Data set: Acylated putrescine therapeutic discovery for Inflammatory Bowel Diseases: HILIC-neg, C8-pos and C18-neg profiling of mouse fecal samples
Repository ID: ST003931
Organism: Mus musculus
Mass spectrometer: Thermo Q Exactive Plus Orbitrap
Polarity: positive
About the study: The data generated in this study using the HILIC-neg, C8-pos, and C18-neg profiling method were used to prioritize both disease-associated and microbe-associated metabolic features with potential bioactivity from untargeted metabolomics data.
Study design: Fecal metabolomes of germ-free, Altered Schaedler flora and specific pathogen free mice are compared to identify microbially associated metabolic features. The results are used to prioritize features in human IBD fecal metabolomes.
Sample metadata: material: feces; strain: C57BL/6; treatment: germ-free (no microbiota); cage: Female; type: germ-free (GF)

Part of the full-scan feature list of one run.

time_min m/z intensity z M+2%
3.36 704.350 4.9e5 1 10
3.37 472.312 1.2e6 1 4
3.37 567.317 1.1e6 1 8
3.38 561.291 4.3e5 1 -
3.38 686.339 4.0e5 1 -
3.38 584.308 3.5e5 1 -
3.40 635.200 4.2e5 1 -
3.40 516.338 8.6e5 1 -
3.40 585.229 4.5e5 1 -
3.40 547.312 3.9e5 1 -
3.40 597.287 3.8e5 1 -
3.40 529.294 1.2e6 1 -
3.40 512.267 4.5e5 - -
3.41 618.369 7.8e5 1 -
3.41 573.291 7.0e5 1 -
3.41 560.364 5.6e5 - -
3.42 604.334 4.5e5 1 -
3.43 603.302 1.4e6 1 6
3.43 625.284 7.0e5 1 -
3.43 561.326 4.0e5 1 -
3.43 610.371 3.2e5 - -
3.44 618.237 9.1e5 1 -
3.44 438.284 9.1e5 - -
3.44 403.230 7.2e5 1 -
3.44 382.250 3.2e5 - -
3.44 456.280 7.8e5 1 -
3.45 604.389 3.1e5 - -
3.45 381.248 1.6e6 - -
3.45 531.310 7.5e5 1 -
3.45 599.343 3.2e5 - -
3.46 252.157 1.5e6 1 -
3.46 596.344 1.3e6 1 6
3.46 533.237 9.2e5 1 -
3.46 580.349 4.7e5 1 -
3.46 533.271 3.8e5 1 -
3.46 500.307 3.5e5 1 -
3.47 553.338 7.1e5 - -
3.47 230.175 5.1e5 - -
3.48 607.273 1.7e6 1 7
3.48 621.362 9.6e5 1 -
3.48 462.267 1.3e6 1 -
3.48 554.245 8.5e5 1 -
3.48 417.331 3.6e5 1 -
3.48 1053.572 3.0e5 1 -
3.48 442.301 1.3e6 1 -
3.48 1031.589 8.2e5 1 27
3.48 497.304 5.4e5 1 -
3.48 537.270 5.1e5 - -
3.48 515.314 4.2e5 1 -
3.48 673.341 3.9e5 1 -
3.48 496.273 3.7e5 1 -
3.49 555.281 1.6e6 1 -
3.49 560.262 1.0e6 1 -
3.49 577.263 9.5e5 1 -
3.49 459.238 7.2e5 2 -
3.49 410.220 5.2e5 1 -
3.49 514.283 4.0e5 - -
3.50 496.303 3.9e5 - -
3.50 396.272 3.0e5 - -
3.50 514.251 3.0e5 - -
3.51 268.188 7.9e5 - -
3.52 567.281 1.3e6 1 -
3.52 238.177 3.9e5 - -
3.52 525.271 3.0e5 - -
3.53 530.353 1.4e6 1 -
3.53 538.302 9.5e5 1 -
3.54 666.332 1.7e6 1 8
3.54 543.280 5.7e5 1 -
3.54 557.296 4.8e5 - -
3.54 454.301 3.9e5 1 -
3.54 501.270 4.7e5 1 -
3.54 676.411 4.3e5 1 -
3.55 574.379 1.0e6 1 7
3.55 500.248 7.7e5 1 -
3.55 523.254 6.8e5 1 -
3.55 314.232 5.4e5 1 -
3.55 362.217 4.5e5 - -
3.55 299.162 4.5e5 1 -
3.56 618.406 5.3e5 1 -
3.56 246.242 1.1e6 1 -
3.56 232.191 3.0e5 - -
3.57 427.266 6.9e5 1 -
3.57 470.296 5.6e5 - -
3.57 535.305 3.2e5 - -
3.57 532.294 9.4e5 1 -
3.57 549.320 8.0e5 1 -
3.57 298.198 5.6e5 1 -
3.57 603.302 4.0e5 1 -
3.57 633.349 3.6e5 1 -
3.57 705.348 3.4e5 1 -
3.57 254.172 3.0e5 - -
3.58 484.363 3.8e5 1 -
3.58 413.305 4.1e5 1 -
3.58 241.141 3.4e5 - -
3.58 458.274 3.2e5 1 -
3.59 326.232 1.3e6 1 -
3.59 514.322 5.3e5 1 -
3.59 567.315 4.1e5 1 -
3.59 308.222 3.8e5 1 -
3.59 480.257 3.1e5 - -
3.59 386.253 1.0e6 1 -
3.59 263.081 6.2e5 1 -
3.59 375.264 3.1e5 1 -
3.60 439.290 9.2e5 1 -
3.60 461.271 7.7e5 - -
3.60 358.258 4.0e5 - -
3.60 527.284 3.5e5 1 -
3.60 458.347 3.1e5 1 -
3.61 393.274 4.7e5 1 -
3.61 384.274 1.1e6 1 -
3.61 359.269 6.8e5 1 -
3.61 369.225 3.5e5 - -
3.61 513.299 3.1e5 - -
3.61 240.196 8.0e5 1 -
3.61 509.356 6.1e5 1 -
3.61 531.309 4.4e5 - -
3.61 378.263 3.2e5 - -
3.62 460.290 4.7e5 - -
3.62 597.287 9.7e5 1 10
3.62 482.226 4.1e5 1 -
3.63 401.337 1.2e6 1 -
3.63 423.319 3.9e5 1 -
3.63 464.283 1.0e6 1 -
3.63 517.330 7.2e5 1 -
3.63 700.333 5.6e5 1 -
3.63 372.243 5.6e5 1 -
3.63 722.315 3.7e5 1 -
3.63 482.293 3.2e5 1 -
3.63 390.300 3.0e5 - -
3.64 243.195 9.9e5 1 -
3.64 510.272 3.8e5 - -
3.64 678.351 3.3e5 1 -
3.64 563.289 8.1e5 1 -
3.64 298.178 4.5e5 - -
3.64 515.315 3.0e5 - -
3.65 378.212 9.6e5 1 -
3.65 537.321 3.6e5 1 -
3.65 689.347 3.5e5 1 -
3.65 318.275 3.5e5 - -
3.65 588.395 1.4e6 1 7
3.65 383.242 4.5e5 1 -
3.65 355.245 3.0e5 - -
3.65 487.287 6.8e5 1 -
3.65 244.227 6.5e5 1 -
3.65 455.261 3.6e5 1 -
3.66 882.432 4.8e5 1 -
3.66 675.338 3.3e5 2 -
3.66 632.421 9.6e5 1 -
3.66 242.175 4.9e5 - -
3.66 676.447 4.6e5 - -
3.66 450.233 3.0e5 - -
3.67 392.210 3.8e5 - -
3.67 324.243 3.4e5 - -
3.67 512.343 8.3e5 1 -
3.67 316.248 4.1e5 1 -
3.68 253.143 3.1e5 - -
3.68 251.000 9.4e5 1 56
3.68 348.274 3.8e5 - -
3.69 298.198 1.2e6 1 -
3.69 386.253 1.1e6 1 -
3.70 528.338 5.2e5 1 -
3.70 353.230 4.8e5 1 -
3.70 572.366 3.0e5 1 -
3.70 371.240 3.3e5 - -
3.71 399.261 7.1e5 - -
3.71 541.348 4.5e5 1 -
3.71 386.290 7.0e5 1 -
3.72 615.338 4.1e5 1 -
3.72 573.327 3.7e5 1 -
3.72 420.249 3.2e5 1 -
3.72 383.267 1.1e6 - -
3.72 497.331 4.2e5 1 -
3.72 416.300 3.2e5 1 -
3.73 280.188 1.6e6 1 -
3.73 519.314 7.7e5 1 -
3.73 454.234 3.8e5 1 -
3.73 597.328 1.8e6 1 -
3.73 585.328 1.2e6 1 -
3.73 548.325 3.3e5 1 -
3.74 377.199 3.3e5 - -
3.75 558.283 5.9e5 2 -
3.75 421.304 5.1e5 1 -
3.75 602.411 1.8e6 1 7
3.75 399.321 1.3e6 1 -
3.75 646.437 1.2e6 1 -
3.75 542.283 1.2e6 1 10
3.75 359.188 6.5e5 1 -
3.75 619.310 6.2e5 1 -
3.75 223.063 6.0e5 - -
3.75 339.178 4.4e5 - -
3.75 573.291 4.0e5 - -
3.75 399.181 3.9e5 1 -
3.75 522.259 3.5e5 - -
3.76 553.338 1.1e6 1 -
3.76 317.172 9.7e5 1 -
3.76 528.317 8.1e5 1 -
3.76 689.346 3.6e5 1 -
3.76 554.245 7.9e5 1 -
3.76 474.295 5.9e5 1 -
3.76 1097.536 4.9e5 1 32
